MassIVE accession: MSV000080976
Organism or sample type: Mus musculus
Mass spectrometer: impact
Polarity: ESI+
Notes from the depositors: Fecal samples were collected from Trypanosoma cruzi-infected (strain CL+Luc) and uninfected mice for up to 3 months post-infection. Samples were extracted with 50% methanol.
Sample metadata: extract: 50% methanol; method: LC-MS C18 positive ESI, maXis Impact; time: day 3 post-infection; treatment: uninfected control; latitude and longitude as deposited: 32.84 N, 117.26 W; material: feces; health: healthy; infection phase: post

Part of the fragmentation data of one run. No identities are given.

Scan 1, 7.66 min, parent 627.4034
mz[117.0955]=32
mz[157.1259]=10
mz[175.1365]=29
mz[233.1786]=12
mz[303.1451]=13
mz[313.2000]=12
mz[361.1824]=11
mz[419.2243]=10
mz[477.2692]=10
mz[535.3164]=15
mz[591.3911]=14
mz[593.3483]=12
mz[598.3971]=17
mz[627.4031]=1000

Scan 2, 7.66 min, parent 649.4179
mz[117.0953]=35
mz[157.1073]=15
mz[175.1372]=26
mz[233.1750]=12
mz[347.1726]=16
mz[389.2531]=13
mz[405.2116]=13
mz[463.2508]=20
mz[471.3851]=30
mz[613.4089]=15
mz[613.9093]=20
mz[620.4133]=16
mz[647.4382]=14
mz[649.4164]=1000

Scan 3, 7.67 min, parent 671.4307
mz[103.0427]=13
mz[115.0808]=14
mz[117.0956]=65
mz[131.0747]=17
mz[158.0769]=16
mz[175.1372]=38
mz[313.2052]=17
mz[333.1551]=15
mz[371.2392]=15
mz[389.2522]=12
mz[565.3204]=14
mz[635.3911]=21
mz[642.4344]=28
mz[671.4304]=1000

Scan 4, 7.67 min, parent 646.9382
mz[117.0960]=1000
mz[175.1365]=543
mz[186.1272]=315
mz[233.1780]=425
mz[347.1666]=435
mz[463.2549]=502
mz[471.3859]=771
mz[521.2987]=252
mz[620.4153]=502
mz[620.9110]=444
mz[637.3813]=362
mz[643.4261]=806
mz[643.9304]=754
mz[645.3978]=302

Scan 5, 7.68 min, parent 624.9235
mz[103.0442]=346
mz[117.0964]=1000
mz[175.1376]=702
mz[233.1769]=284
mz[361.1871]=375
mz[389.2571]=262
mz[419.2258]=402
mz[477.2727]=387
mz[535.3087]=270
mz[591.3943]=379
mz[593.3572]=335
mz[598.4030]=442
mz[621.4180]=410
mz[622.0287]=980

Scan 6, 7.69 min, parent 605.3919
mz[87.0497]=17
mz[103.0435]=32
mz[115.0793]=12
mz[117.0953]=46
mz[131.0768]=14
mz[165.0946]=131
mz[175.1379]=26
mz[375.2028]=17
mz[491.2790]=15
mz[549.3196]=14
mz[569.3832]=15
mz[576.3879]=23
mz[576.8911]=14
mz[605.3907]=1000

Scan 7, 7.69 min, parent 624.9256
mz[99.0845]=290
mz[117.0959]=1000
mz[147.0702]=366
mz[157.1062]=358
mz[175.1381]=726
mz[233.1803]=432
mz[361.1877]=478
mz[389.2552]=436
mz[419.2277]=658
mz[477.2670]=381
mz[535.3088]=376
mz[598.3980]=697
mz[621.4158]=521
mz[622.0332]=941

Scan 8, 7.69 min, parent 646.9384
mz[87.0490]=375
mz[117.0962]=549
mz[131.0752]=278
mz[175.1354]=602
mz[347.1741]=292
mz[471.3827]=1000
mz[472.3842]=368
mz[579.3337]=340
mz[620.4147]=428
mz[642.9293]=255
mz[643.4329]=904
mz[643.9296]=272
mz[644.4276]=269
mz[645.3856]=281

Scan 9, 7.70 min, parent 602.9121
mz[87.0469]=369
mz[117.0946]=884
mz[131.0747]=405
mz[157.1090]=442
mz[157.1276]=386
mz[165.0944]=745
mz[175.1373]=711
mz[233.1788]=382
mz[375.2010]=405
mz[433.2409]=419
mz[491.2853]=411
mz[549.3250]=429
mz[569.3776]=450
mz[576.3887]=1000

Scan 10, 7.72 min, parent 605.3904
mz[103.0431]=16
mz[117.0954]=25
mz[165.0957]=73
mz[175.1366]=22
mz[233.1801]=14
mz[255.1620]=12
mz[375.2028]=16
mz[549.3254]=11
mz[569.8855]=14
mz[576.3852]=31
mz[576.8853]=12
mz[577.3884]=10
mz[603.4047]=10
mz[605.3903]=1000

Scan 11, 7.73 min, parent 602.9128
mz[117.0951]=1000
mz[157.1073]=345
mz[161.0895]=330
mz[165.0966]=502
mz[175.1370]=990
mz[313.2031]=393
mz[375.1985]=521
mz[433.2439]=667
mz[491.2903]=427
mz[549.3229]=327
mz[569.3763]=513
mz[576.3865]=822
mz[576.8868]=701
mz[601.3625]=371

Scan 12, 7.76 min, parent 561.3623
mz[131.0734]=115
mz[175.1388]=43
mz[313.2011]=38
mz[403.2297]=54
mz[525.3513]=445
mz[525.8548]=168
mz[526.3582]=63
mz[526.8456]=37
mz[558.0256]=98
mz[558.3566]=237
mz[558.6983]=88
mz[559.3617]=90
mz[561.3644]=1000

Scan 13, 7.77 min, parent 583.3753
mz[99.0843]=14
mz[117.0954]=71
mz[131.0739]=20
mz[157.1040]=15
mz[175.1347]=16
mz[233.1763]=15
mz[331.2109]=12
mz[528.3470]=15
mz[547.3656]=17
mz[547.8668]=18
mz[554.3760]=44
mz[554.8741]=25
mz[555.3692]=13
mz[583.3768]=1000

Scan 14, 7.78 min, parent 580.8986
mz[117.0574]=292
mz[117.0942]=1000
mz[131.0735]=224
mz[175.1345]=356
mz[233.1810]=418
mz[313.1968]=226
mz[389.2034]=256
mz[389.2425]=317
mz[447.2603]=280
mz[547.3695]=265
mz[554.3729]=865
mz[554.8793]=464
mz[563.3358]=275
mz[579.3466]=381

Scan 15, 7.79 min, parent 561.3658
mz[131.0763]=47
mz[175.1360]=78
mz[525.3547]=480
mz[525.8541]=222
mz[526.3549]=135
mz[558.0267]=117
mz[558.3575]=240
mz[558.6960]=127
mz[559.3840]=100
mz[561.3637]=1000

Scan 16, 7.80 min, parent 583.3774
mz[117.0971]=22
mz[157.1233]=15
mz[175.1380]=27
mz[339.2899]=17
mz[389.2155]=17
mz[447.2935]=15
mz[448.2607]=14
mz[505.2993]=14
mz[554.3771]=58
mz[554.8744]=36
mz[555.3749]=17
mz[558.3618]=15
mz[563.3392]=25
mz[583.3770]=1000

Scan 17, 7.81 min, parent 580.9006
mz[117.0630]=339
mz[117.0945]=641
mz[131.0749]=457
mz[137.1102]=310
mz[175.1321]=310
mz[331.2155]=412
mz[389.2186]=1000
mz[447.2508]=539
mz[448.2673]=318
mz[505.2918]=441
mz[554.3718]=755
mz[554.8754]=853

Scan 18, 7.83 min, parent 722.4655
mz[99.0848]=17
mz[117.0960]=67
mz[157.1084]=43
mz[157.1279]=19
mz[175.1377]=32
mz[186.1300]=29
mz[233.1759]=18
mz[313.2004]=28
mz[377.1794]=18
mz[389.2554]=23
mz[551.3018]=17
mz[609.3526]=20
mz[667.3959]=16
mz[722.4634]=1000

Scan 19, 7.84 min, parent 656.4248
mz[87.0491]=13
mz[103.0445]=15
mz[117.0956]=76
mz[119.0910]=14
mz[131.0740]=34
mz[175.1366]=38
mz[255.1593]=15
mz[267.1442]=13
mz[371.2410]=13
mz[620.4137]=60
mz[620.9180]=40
mz[621.4138]=18
mz[621.9274]=22
mz[656.4233]=1000

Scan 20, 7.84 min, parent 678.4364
mz[117.0955]=33
mz[131.0745]=23
mz[175.1359]=45
mz[186.1297]=18
mz[233.1758]=27
mz[313.1973]=13
mz[371.2425]=12
mz[389.2522]=11
mz[463.2532]=16
mz[521.3004]=12
mz[637.3790]=22
mz[642.9279]=24
mz[649.4240]=12
mz[678.4370]=1000

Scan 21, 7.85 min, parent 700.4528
mz[103.0438]=27
mz[117.0943]=42
mz[157.1253]=25
mz[175.1356]=34
mz[233.1798]=22
mz[313.1969]=20
mz[333.1528]=22
mz[389.2542]=17
mz[391.1981]=18
mz[449.2365]=22
mz[507.2797]=20
mz[623.3613]=26
mz[671.9430]=16
mz[700.4507]=1000

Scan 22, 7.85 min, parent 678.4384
mz[87.0491]=15
mz[117.0959]=51
mz[131.0750]=20
mz[157.1258]=13
mz[175.1374]=22
mz[186.1274]=14
mz[233.1771]=15
mz[347.1686]=15
mz[405.2077]=23
mz[447.2911]=12
mz[463.2521]=13
mz[637.3812]=13
mz[642.4276]=21
mz[678.4379]=1000

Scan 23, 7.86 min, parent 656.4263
mz[99.0872]=11
mz[103.0445]=19
mz[117.0963]=46
mz[131.0735]=15
mz[175.1359]=19
mz[233.1771]=15
mz[389.2545]=16
mz[419.2280]=16
mz[477.2664]=20
mz[620.4185]=15
mz[627.4262]=18
mz[627.9232]=15
mz[651.3919]=10
mz[656.4240]=1000

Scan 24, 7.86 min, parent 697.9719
mz[103.0422]=158
mz[117.0942]=344
mz[175.1390]=450
mz[186.1270]=186
mz[233.1765]=197
mz[389.2483]=185
mz[391.1967]=148
mz[623.3690]=172
mz[671.4508]=152
mz[671.9472]=178
mz[681.4084]=212
mz[693.9556]=177
mz[694.4616]=1000
mz[694.9666]=539

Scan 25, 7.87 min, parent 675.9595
mz[87.0493]=234
mz[99.0856]=356
mz[103.0440]=276
mz[117.0956]=1000
mz[131.0741]=430
mz[175.1348]=651
mz[233.1779]=347
mz[347.1720]=255
mz[389.2549]=268
mz[405.2119]=361
mz[463.2564]=323
mz[521.2954]=278
mz[649.4315]=279
mz[672.4517]=577

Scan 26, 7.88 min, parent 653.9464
mz[117.0960]=753
mz[131.0742]=211
mz[175.1365]=1000
mz[205.1103]=209
mz[233.1782]=333
mz[419.2293]=373
mz[477.2673]=247
mz[535.3066]=259
mz[593.3449]=324
mz[620.4111]=266
mz[627.4169]=380
mz[627.9245]=206
mz[650.4351]=247
mz[651.3979]=358

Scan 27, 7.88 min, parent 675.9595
mz[103.0432]=350
mz[117.0946]=1000
mz[157.1229]=316
mz[175.1366]=858
mz[233.1790]=563
mz[447.2959]=304
mz[463.2560]=324
mz[521.2953]=436
mz[579.3469]=317
mz[637.3757]=484
mz[649.4285]=392
mz[649.9398]=319
mz[672.4551]=661
mz[672.9464]=499

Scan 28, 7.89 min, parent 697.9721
mz[99.0852]=106
mz[103.0428]=130
mz[117.0941]=283
mz[131.0739]=126
mz[175.1350]=190
mz[233.1744]=131
mz[565.3193]=117
mz[623.3632]=128
mz[664.8997]=125
mz[693.9615]=259
mz[694.4619]=1000
mz[694.9642]=599
mz[695.4057]=104
mz[695.4667]=286

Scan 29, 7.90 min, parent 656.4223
mz[103.0432]=13
mz[117.0945]=40
mz[157.1253]=10
mz[175.1358]=28
mz[361.1835]=12
mz[389.2549]=11
mz[419.2260]=21
mz[477.2637]=15
mz[535.3077]=12
mz[593.3505]=18
mz[627.4214]=14
mz[627.9197]=12
mz[651.3870]=13
mz[656.4228]=1000

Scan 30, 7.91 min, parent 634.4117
mz[103.0421]=18
mz[117.0962]=22
mz[157.1275]=18
mz[175.1357]=25
mz[233.1760]=17
mz[255.1604]=13
mz[313.1999]=16
mz[375.1986]=24
mz[549.3164]=15
mz[598.4028]=13
mz[605.4023]=28
mz[607.3688]=15
mz[631.4479]=15
mz[634.4097]=1000

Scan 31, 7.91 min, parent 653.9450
mz[103.0434]=373
mz[117.0957]=1000
mz[175.1360]=544
mz[233.1752]=276
mz[313.2031]=238
mz[361.1823]=436
mz[389.2527]=215
mz[419.2235]=381
mz[535.3151]=290
mz[593.3494]=230
mz[627.4193]=284
mz[627.9216]=302
mz[650.4344]=442
mz[651.3918]=359

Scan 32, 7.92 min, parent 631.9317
mz[103.0445]=310
mz[117.0954]=1000
mz[157.1081]=300
mz[157.1271]=296
mz[175.1365]=802
mz[233.1782]=525
mz[313.1982]=310
mz[375.2025]=339
mz[433.2353]=354
mz[549.3267]=281
mz[605.4122]=474
mz[605.9119]=314
mz[607.3725]=411
mz[628.4175]=436

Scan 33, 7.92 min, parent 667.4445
mz[87.0512]=403
mz[99.0853]=385
mz[115.0799]=284
mz[117.0954]=806
mz[175.1376]=927
mz[405.2110]=323
mz[463.2469]=289
mz[579.3355]=305
mz[634.4067]=597
mz[637.3776]=351
mz[663.9176]=437
mz[664.4089]=1000
mz[664.9059]=780
mz[665.4213]=501

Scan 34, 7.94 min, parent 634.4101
mz[103.0440]=22
mz[108.0911]=13
mz[117.0945]=27
mz[161.0890]=12
mz[175.1384]=22
mz[186.1245]=11
mz[375.2009]=19
mz[433.2451]=11
mz[491.2812]=20
mz[549.3256]=20
mz[605.3983]=17
mz[605.9024]=15
mz[631.3922]=16
mz[634.4096]=1000

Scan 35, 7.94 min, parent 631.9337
mz[117.0951]=1000
mz[157.1245]=281
mz[161.0843]=291
mz[175.1370]=584
mz[233.1762]=227
mz[371.2414]=249
mz[375.1983]=377
mz[491.2844]=303
mz[605.4053]=402
mz[606.4128]=320
mz[607.3702]=350
mz[628.4185]=493
mz[628.9125]=293
mz[629.4301]=283

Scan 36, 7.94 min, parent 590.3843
mz[117.0953]=139
mz[131.0735]=51
mz[133.0882]=33
mz[371.2460]=29
mz[411.3600]=79
mz[447.2935]=36
mz[532.6887]=55
mz[554.3732]=386
mz[554.8744]=214
mz[555.3837]=63
mz[569.3085]=41
mz[587.4061]=29
mz[590.3845]=1000

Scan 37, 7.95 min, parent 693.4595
mz[117.0961]=70
mz[131.0739]=75
mz[175.1359]=96
mz[177.1169]=29
mz[259.1339]=26
mz[282.2785]=27
mz[331.2155]=27
mz[447.2945]=26
mz[656.4194]=173
mz[656.9305]=109
mz[689.9351]=75
mz[690.4335]=62
mz[691.4575]=201
mz[693.4584]=1000

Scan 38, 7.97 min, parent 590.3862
mz[117.0961]=71
mz[131.0748]=126
mz[133.0913]=38
mz[157.1230]=42
mz[411.3615]=42
mz[412.3733]=50
mz[532.6910]=51
mz[533.0136]=46
mz[554.3723]=247
mz[554.8741]=254
mz[555.3724]=65
mz[587.4357]=42
mz[587.6949]=37
mz[590.3827]=1000

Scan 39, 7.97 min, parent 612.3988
mz[87.0518]=19
mz[99.0848]=16
mz[115.0786]=15
mz[117.0966]=20
mz[131.0738]=18
mz[157.1227]=17
mz[175.1356]=38
mz[331.1758]=21
mz[389.2183]=19
mz[389.2576]=16
mz[563.3423]=32
mz[576.8869]=21
mz[583.3943]=51
mz[612.3973]=1000

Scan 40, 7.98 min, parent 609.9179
mz[117.0573]=403
mz[117.0963]=667
mz[165.0918]=309
mz[175.1366]=470
mz[279.2332]=643
mz[313.2013]=291
mz[389.2565]=339
mz[447.2515]=370
mz[576.3812]=403
mz[583.3929]=1000
mz[583.8888]=533
mz[606.7180]=412
mz[607.0607]=676
mz[608.3559]=285

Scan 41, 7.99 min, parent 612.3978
mz[117.0576]=15
mz[117.0947]=38
mz[131.0744]=19
mz[157.1260]=17
mz[175.1375]=31
mz[255.1620]=15
mz[279.2319]=15
mz[331.1774]=19
mz[389.2654]=14
mz[447.2571]=16
mz[563.3439]=24
mz[583.3929]=43
mz[583.9063]=32
mz[612.3966]=1000

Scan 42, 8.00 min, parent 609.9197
mz[115.0791]=331
mz[117.0962]=738
mz[157.1249]=322
mz[175.1372]=804
mz[215.1443]=377
mz[233.1791]=347
mz[389.2235]=375
mz[505.2986]=410
mz[583.3953]=1000
mz[583.9009]=388
mz[606.7194]=446
mz[606.9161]=402
mz[607.0501]=559
mz[607.3950]=377

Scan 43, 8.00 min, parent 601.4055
mz[117.0584]=58
mz[117.0951]=135
mz[175.1367]=109
mz[319.1961]=245
mz[325.2167]=185
mz[337.2074]=1000
mz[338.2091]=185
mz[355.2168]=147
mz[389.2212]=45
mz[447.2569]=81
mz[505.2978]=66
mz[598.3787]=72
mz[598.8765]=46
mz[599.4269]=52

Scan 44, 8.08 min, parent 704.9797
mz[103.0434]=316
mz[117.0955]=1000
mz[157.1090]=305
mz[157.1264]=418
mz[175.1373]=629
mz[186.1262]=400
mz[233.1788]=253
mz[313.2029]=218
mz[389.2523]=265
mz[405.2176]=271
mz[447.2924]=230
mz[521.2952]=253
mz[695.4230]=333
mz[701.4705]=633

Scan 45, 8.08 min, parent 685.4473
mz[87.0491]=13
mz[103.0434]=16
mz[117.0952]=46
mz[175.1370]=45
mz[186.1280]=22
mz[233.1774]=24
mz[361.1838]=19
mz[389.2491]=20
mz[419.2258]=18
mz[477.2699]=14
mz[535.3173]=16
mz[651.3932]=27
mz[656.4429]=20
mz[685.4451]=1000

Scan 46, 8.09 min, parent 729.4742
mz[87.0492]=21
mz[99.0857]=22
mz[103.0438]=18
mz[117.0957]=88
mz[157.1074]=23
mz[157.1248]=18
mz[175.1358]=62
mz[186.1292]=22
mz[233.1799]=24
mz[313.1991]=17
mz[507.2767]=18
mz[565.3150]=18
mz[681.4161]=23
mz[729.4719]=1000

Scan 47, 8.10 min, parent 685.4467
mz[117.0952]=32
mz[157.1106]=15
mz[175.1376]=36
mz[186.1280]=13
mz[233.1774]=18
mz[313.2019]=16
mz[361.1864]=17
mz[389.2553]=19
mz[419.2238]=18
mz[477.2748]=18
mz[535.3091]=14
mz[593.3523]=23
mz[651.3895]=18
mz[685.4457]=1000

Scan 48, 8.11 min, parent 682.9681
mz[103.0446]=331
mz[115.0794]=345
mz[117.0953]=1000
mz[157.1276]=340
mz[175.1368]=790
mz[233.1760]=390
mz[389.2518]=375
mz[419.2261]=295
mz[477.2738]=280
mz[535.3103]=267
mz[593.3525]=527
mz[651.3956]=430
mz[679.4543]=379
mz[679.9559]=350

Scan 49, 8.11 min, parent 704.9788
mz[103.0446]=241
mz[117.0953]=847
mz[175.1364]=587
mz[233.1796]=211
mz[405.2119]=214
mz[447.2965]=211
mz[637.3764]=292
mz[678.4520]=235
mz[678.9597]=189
mz[695.4177]=206
mz[700.9640]=241
mz[701.4690]=1000
mz[701.9752]=458
mz[702.4761]=217

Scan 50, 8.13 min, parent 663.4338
mz[99.0854]=17
mz[103.0445]=24
mz[117.0953]=65
mz[157.1086]=24
mz[157.1255]=20
mz[175.1368]=29
mz[389.2549]=23
mz[433.2428]=21
mz[491.2858]=17
mz[549.3267]=18
mz[607.3715]=29
mz[634.9297]=21
mz[661.4509]=20
mz[663.4312]=1000

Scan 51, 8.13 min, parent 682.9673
mz[117.0951]=860
mz[157.1083]=329
mz[157.1275]=267
mz[175.1369]=732
mz[205.1105]=271
mz[233.1773]=412
mz[361.1875]=267
mz[419.2236]=292
mz[447.2927]=301
mz[593.3564]=480
mz[651.3925]=312
mz[656.9473]=300
mz[679.4565]=1000
mz[679.9662]=481

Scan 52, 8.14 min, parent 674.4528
mz[103.0434]=359
mz[115.0804]=413
mz[117.0953]=845
mz[157.1288]=335
mz[175.1360]=1000
mz[233.1753]=617
mz[419.2255]=541
mz[477.2673]=405
mz[535.3066]=383
mz[593.3484]=459
mz[651.3911]=740
mz[670.9256]=595
mz[671.4208]=840
mz[671.9479]=569

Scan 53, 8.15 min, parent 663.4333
mz[99.0854]=20
mz[117.0953]=59
mz[175.1370]=31
mz[233.1770]=25
mz[331.2121]=18
mz[371.2421]=15
mz[375.2063]=18
mz[433.2475]=15
mz[491.2875]=16
mz[549.3220]=22
mz[607.3694]=30
mz[634.4326]=15
mz[661.4541]=19
mz[663.4333]=1000

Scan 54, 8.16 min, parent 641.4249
mz[87.0510]=19
mz[115.0793]=22
mz[117.0583]=16
mz[117.0958]=42
mz[157.1257]=16
mz[175.1366]=25
mz[233.1810]=19
mz[389.2190]=16
mz[389.2515]=26
mz[447.2657]=21
mz[581.7253]=19
mz[612.4100]=35
mz[612.9291]=22
mz[641.4198]=1000

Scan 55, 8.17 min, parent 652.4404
mz[99.0859]=329
mz[103.0434]=476
mz[117.0950]=895
mz[175.1387]=508
mz[233.1803]=266
mz[331.2188]=266
mz[375.1989]=286
mz[433.2467]=286
mz[596.7245]=290
mz[648.9199]=444
mz[649.4112]=1000
mz[649.9297]=409
mz[650.0765]=439
mz[650.4082]=643

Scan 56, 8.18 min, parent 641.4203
mz[117.0971]=50
mz[175.1355]=39
mz[233.1789]=15
mz[389.2158]=37
mz[447.2588]=19
mz[447.3028]=14
mz[505.2994]=16
mz[563.3465]=21
mz[581.3855]=17
mz[612.4136]=43
mz[612.9191]=26
mz[613.4275]=18
mz[621.4092]=17
mz[641.4206]=1000

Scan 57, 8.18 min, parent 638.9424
mz[115.0790]=389
mz[117.0594]=547
mz[117.0960]=993
mz[157.1307]=375
mz[175.1365]=936
mz[331.2128]=315
mz[389.2553]=472
mz[447.2639]=346
mz[505.3017]=625
mz[612.4166]=1000
mz[612.9160]=742
mz[635.4287]=716
mz[635.7345]=517
mz[636.4046]=476

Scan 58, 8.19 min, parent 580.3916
mz[117.0938]=1000
mz[157.1102]=379
mz[175.1347]=595
mz[233.1813]=264
mz[313.1994]=499
mz[331.2113]=388
mz[389.2532]=808
mz[447.2993]=602
mz[505.3362]=297
mz[539.3037]=245
mz[542.3346]=257
mz[563.3774]=266
mz[571.8572]=269
mz[577.3569]=422

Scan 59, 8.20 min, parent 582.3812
mz[115.0814]=45
mz[117.0945]=144
mz[131.0720]=47
mz[233.1804]=61
mz[313.2010]=115
mz[331.2115]=65
mz[368.2133]=46
mz[371.2450]=69
mz[389.2535]=135
mz[447.2943]=90
mz[505.3390]=45
mz[563.3773]=78
mz[580.3821]=46
mz[582.3806]=1000

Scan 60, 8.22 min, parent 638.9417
mz[117.0601]=366
mz[117.0952]=703
mz[157.1089]=328
mz[175.1375]=587
mz[389.2184]=519
mz[447.2661]=404
mz[505.3061]=312
mz[581.3892]=308
mz[612.4093]=445
mz[612.9181]=768
mz[635.4332]=1000
mz[635.7332]=629
mz[635.9297]=481
mz[636.0640]=312

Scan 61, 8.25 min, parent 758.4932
mz[99.0842]=21
mz[117.0961]=81
mz[157.1066]=35
mz[158.0797]=26
mz[175.1354]=38
mz[186.1289]=39
mz[233.1783]=24
mz[313.2025]=21
mz[331.2120]=22
mz[389.2536]=43
mz[447.2968]=29
mz[507.2751]=24
mz[739.4442]=30
mz[758.4939]=1000

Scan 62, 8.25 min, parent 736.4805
mz[103.0451]=19
mz[117.0953]=58
mz[157.1088]=22
mz[175.1369]=43
mz[186.1262]=20
mz[233.1795]=22
mz[389.2555]=27
mz[405.2166]=19
mz[447.2930]=26
mz[521.2924]=24
mz[579.3358]=21
mz[637.3779]=17
mz[695.4217]=31
mz[736.4801]=1000

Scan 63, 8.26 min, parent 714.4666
mz[103.0450]=22
mz[117.0949]=47
mz[157.1095]=20
mz[175.1366]=47
mz[186.1289]=29
mz[233.1756]=22
mz[331.2119]=22
mz[361.1825]=24
mz[389.2517]=22
mz[419.2255]=21
mz[477.2722]=24
mz[651.3969]=28
mz[709.4365]=19
mz[714.4664]=1000

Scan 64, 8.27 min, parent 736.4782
mz[103.0430]=21
mz[115.0788]=19
mz[117.0952]=61
mz[157.1061]=25
mz[157.1276]=22
mz[175.1365]=50
mz[186.1272]=24
mz[233.1780]=24
mz[347.1698]=20
mz[389.2549]=23
mz[521.2881]=22
mz[637.3810]=24
mz[695.4205]=21
mz[736.4790]=1000

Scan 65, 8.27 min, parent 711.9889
mz[103.0445]=420
mz[117.0944]=1000
mz[175.1358]=724
mz[186.1283]=293
mz[233.1765]=581
mz[313.2015]=269
mz[361.1871]=321
mz[389.2509]=407
mz[419.2367]=294
mz[447.2929]=261
mz[535.3106]=498
mz[593.3547]=248
mz[651.3921]=427
mz[709.4362]=396

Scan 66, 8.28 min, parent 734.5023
mz[99.0842]=350
mz[103.0434]=352
mz[117.0941]=857
mz[157.1063]=437
mz[157.1263]=276
mz[175.1363]=1000
mz[186.1268]=336
mz[233.1788]=465
mz[389.2538]=401
mz[447.2934]=341
mz[579.3295]=326
mz[637.3820]=355
mz[695.4191]=432
mz[730.9835]=401

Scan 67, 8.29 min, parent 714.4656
mz[117.0959]=55
mz[157.1075]=27
mz[157.1263]=21
mz[175.1383]=32
mz[186.1280]=24
mz[233.1764]=24
mz[389.2529]=35
mz[447.2920]=26
mz[477.2704]=21
mz[535.3134]=19
mz[593.3520]=27
mz[651.3964]=20
mz[709.4352]=28
mz[714.4669]=1000

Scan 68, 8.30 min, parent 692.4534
mz[99.0864]=21
mz[103.0439]=22
mz[117.0957]=45
mz[175.1371]=45
mz[233.1771]=22
mz[331.2102]=19
mz[375.2024]=24
mz[389.2479]=20
mz[433.2474]=24
mz[491.2812]=20
mz[607.3699]=18
mz[663.9511]=20
mz[665.4091]=29
mz[692.4532]=1000

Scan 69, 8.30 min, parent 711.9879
mz[117.0962]=1000
mz[157.1073]=421
mz[157.1273]=385
mz[175.1375]=765
mz[186.1275]=379
mz[233.1800]=572
mz[389.2563]=401
mz[593.3486]=374
mz[651.3936]=386
mz[708.4763]=973
mz[708.7985]=587
mz[708.9749]=423
mz[709.1266]=766
mz[709.4482]=707

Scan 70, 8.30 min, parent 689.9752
mz[99.0839]=393
mz[103.0438]=663
mz[117.0963]=1000
mz[175.1367]=757
mz[186.1298]=314
mz[233.1779]=453
mz[291.2176]=292
mz[313.1985]=344
mz[375.1976]=339
mz[389.2565]=460
mz[433.2422]=466
mz[447.2886]=389
mz[607.3727]=401
mz[686.4556]=407

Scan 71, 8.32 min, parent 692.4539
mz[103.0449]=27
mz[117.0969]=45
mz[157.1257]=26
mz[175.1369]=41
mz[186.1275]=21
mz[233.1770]=24
mz[313.1991]=18
mz[375.2023]=22
mz[433.2444]=22
mz[447.2896]=21
mz[549.3325]=20
mz[607.3705]=26
mz[663.4515]=18
mz[692.4532]=1000

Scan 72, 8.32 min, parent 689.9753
mz[117.0956]=1000
mz[133.0914]=341
mz[157.1091]=265
mz[157.1273]=291
mz[175.1354]=624
mz[233.1777]=431
mz[313.2052]=323
mz[331.2111]=294
mz[433.2426]=309
mz[447.3009]=265
mz[549.3257]=353
mz[607.3743]=274
mz[663.4510]=281
mz[686.4576]=543

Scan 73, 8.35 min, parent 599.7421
mz[99.0849]=458
mz[115.0788]=474
mz[117.0951]=756
mz[133.0869]=506
mz[175.1385]=494
mz[233.1799]=743
mz[331.2108]=396
mz[389.2559]=821
mz[447.2955]=669
mz[455.2790]=485
mz[481.2619]=421
mz[505.3391]=646
mz[563.3786]=1000
mz[597.3464]=634

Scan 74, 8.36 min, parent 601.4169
mz[89.0654]=321
mz[115.0796]=341
mz[117.0954]=739
mz[133.0906]=659
mz[175.1379]=474
mz[233.1782]=272
mz[313.1964]=378
mz[331.2116]=688
mz[389.2549]=551
mz[447.2950]=1000
mz[505.3410]=387
mz[563.3794]=362
mz[597.3442]=454
mz[599.6922]=331

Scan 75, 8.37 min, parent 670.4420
mz[117.0581]=14
mz[117.0961]=52
mz[175.1370]=31
mz[186.1267]=16
mz[233.1786]=22
mz[313.1975]=21
mz[389.2524]=32
mz[447.2597]=22
mz[447.2976]=24
mz[505.2975]=22
mz[621.3860]=22
mz[641.4421]=23
mz[641.9394]=25
mz[670.4407]=1000

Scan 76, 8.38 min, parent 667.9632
mz[117.0960]=363
mz[175.1373]=352
mz[233.1801]=190
mz[389.2191]=204
mz[447.2562]=175
mz[505.2965]=234
mz[563.3476]=225
mz[621.3895]=222
mz[641.4352]=263
mz[641.9362]=193
mz[664.7643]=800
mz[665.1024]=1000
mz[665.4360]=494
mz[665.7697]=281

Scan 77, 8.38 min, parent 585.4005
mz[89.0656]=322
mz[117.0963]=1000
mz[133.0916]=432
mz[175.1364]=592
mz[331.2122]=432
mz[371.2462]=335
mz[389.2531]=621
mz[437.2373]=535
mz[447.2960]=979
mz[491.3044]=290
mz[495.2826]=422
mz[505.3392]=408
mz[553.3271]=639
mz[583.3979]=580

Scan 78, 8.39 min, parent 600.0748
mz[117.0950]=801
mz[133.0889]=325
mz[159.1392]=301
mz[175.1351]=539
mz[177.1179]=393
mz[331.2125]=351
mz[371.2411]=401
mz[389.2575]=1000
mz[447.2950]=780
mz[481.2673]=317
mz[505.3280]=398
mz[563.3798]=547
mz[596.7125]=364
mz[597.3526]=628

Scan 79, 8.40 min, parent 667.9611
mz[117.0961]=505
mz[175.1366]=308
mz[447.2561]=209
mz[447.2896]=175
mz[610.0784]=169
mz[621.3867]=209
mz[641.4368]=255
mz[641.9398]=185
mz[664.4480]=285
mz[664.7633]=718
mz[665.1004]=1000
mz[665.4315]=547
mz[665.7685]=302
mz[666.1074]=184

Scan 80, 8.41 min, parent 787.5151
mz[87.0501]=28
mz[99.0851]=25
mz[117.0947]=75
mz[157.1086]=42
mz[157.1247]=27
mz[175.1371]=61
mz[186.1271]=30
mz[233.1763]=32
mz[389.2531]=35
mz[391.1969]=30
mz[623.3633]=25
mz[681.3998]=36
mz[739.4424]=30
mz[787.5136]=1000

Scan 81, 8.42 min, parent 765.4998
mz[103.0427]=28
mz[117.0950]=77
mz[157.1077]=37
mz[175.1379]=82
mz[186.1277]=36
mz[233.1768]=38
mz[389.2525]=38
mz[447.2969]=35
mz[505.3425]=24
mz[579.3394]=29
mz[637.3804]=29
mz[695.4157]=28
mz[753.4585]=24
mz[765.4999]=1000

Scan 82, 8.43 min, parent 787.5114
mz[103.0442]=26
mz[117.0954]=77
mz[157.1075]=46
mz[157.1269]=38
mz[158.0777]=31
mz[175.1350]=56
mz[186.1286]=54
mz[233.1778]=34
mz[291.2185]=29
mz[389.2519]=39
mz[447.2939]=29
mz[505.3406]=29
mz[681.4025]=40
mz[787.5130]=1000

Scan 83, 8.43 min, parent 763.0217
mz[99.0847]=393
mz[115.0806]=424
mz[117.0950]=1000
mz[157.1275]=359
mz[175.1370]=752
mz[186.1273]=278
mz[233.1771]=468
mz[389.2503]=282
mz[447.2968]=328
mz[637.3782]=323
mz[695.4175]=418
mz[753.4614]=307
mz[759.5063]=407
mz[760.0151]=273

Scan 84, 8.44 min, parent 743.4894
mz[87.0491]=30
mz[99.0849]=30
mz[103.0432]=28
mz[117.0956]=65
mz[157.1075]=24
mz[175.1365]=43
mz[186.1288]=28
mz[313.2025]=23
mz[389.2541]=33
mz[419.2279]=28
mz[477.2671]=23
mz[593.3528]=28
mz[651.3948]=26
mz[743.4859]=1000

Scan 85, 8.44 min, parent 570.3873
mz[117.0955]=646
mz[133.0896]=579
mz[162.9117]=457
mz[175.1362]=559
mz[177.1153]=496
mz[313.2003]=516
mz[331.2161]=792
mz[371.2354]=417
mz[389.2558]=756
mz[429.2828]=508
mz[447.2955]=559
mz[451.2501]=488
mz[505.3296]=740
mz[567.3506]=1000

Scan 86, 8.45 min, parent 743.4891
mz[99.0847]=27
mz[117.0951]=72
mz[157.1063]=27
mz[175.1366]=40
mz[186.1278]=36
mz[233.1777]=24
mz[313.2036]=22
mz[361.1854]=25
mz[389.2528]=34
mz[447.2910]=23
mz[593.3456]=25
mz[651.3922]=27
mz[709.4339]=33
mz[743.4880]=1000

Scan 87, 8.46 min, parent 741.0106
mz[99.0869]=255
mz[103.0438]=375
mz[117.0962]=1000
mz[157.1256]=493
mz[175.1364]=612
mz[186.1264]=284
mz[233.1777]=589
mz[313.2041]=305
mz[361.1871]=256
mz[535.3085]=362
mz[593.3596]=322
mz[651.3890]=280
mz[709.4360]=273
mz[737.4986]=391

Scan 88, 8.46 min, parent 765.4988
mz[87.0490]=33
mz[103.0433]=27
mz[117.0954]=77
mz[157.1067]=38
mz[175.1371]=66
mz[186.1289]=38
mz[233.1782]=42
mz[331.2100]=28
mz[389.2509]=43
mz[405.2112]=27
mz[463.2492]=25
mz[579.3290]=28
mz[753.4644]=27
mz[765.5005]=1000

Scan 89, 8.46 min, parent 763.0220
mz[99.0858]=278
mz[103.0447]=346
mz[115.0791]=331
mz[117.0953]=799
mz[157.1088]=337
mz[157.1264]=338
mz[175.1373]=924
mz[447.2894]=283
mz[505.3317]=263
mz[695.4178]=315
mz[753.4622]=344
mz[759.5121]=1000
mz[760.0090]=593
mz[760.5087]=285

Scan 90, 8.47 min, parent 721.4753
mz[99.0853]=28
mz[103.0434]=32
mz[117.0955]=96
mz[157.1264]=43
mz[175.1364]=58
mz[186.1284]=29
mz[233.1767]=26
mz[375.2026]=27
mz[389.2531]=38
mz[433.2406]=32
mz[447.2950]=26
mz[607.3710]=31
mz[665.4085]=33
mz[721.4731]=1000

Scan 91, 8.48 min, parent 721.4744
mz[99.0851]=22
mz[103.0434]=31
mz[117.0960]=62
mz[157.1066]=27
mz[175.1368]=67
mz[186.1274]=21
mz[233.1766]=29
mz[389.2496]=21
mz[433.2402]=30
mz[491.2875]=21
mz[549.3257]=22
mz[665.4196]=23
mz[718.4584]=20
mz[721.4730]=1000
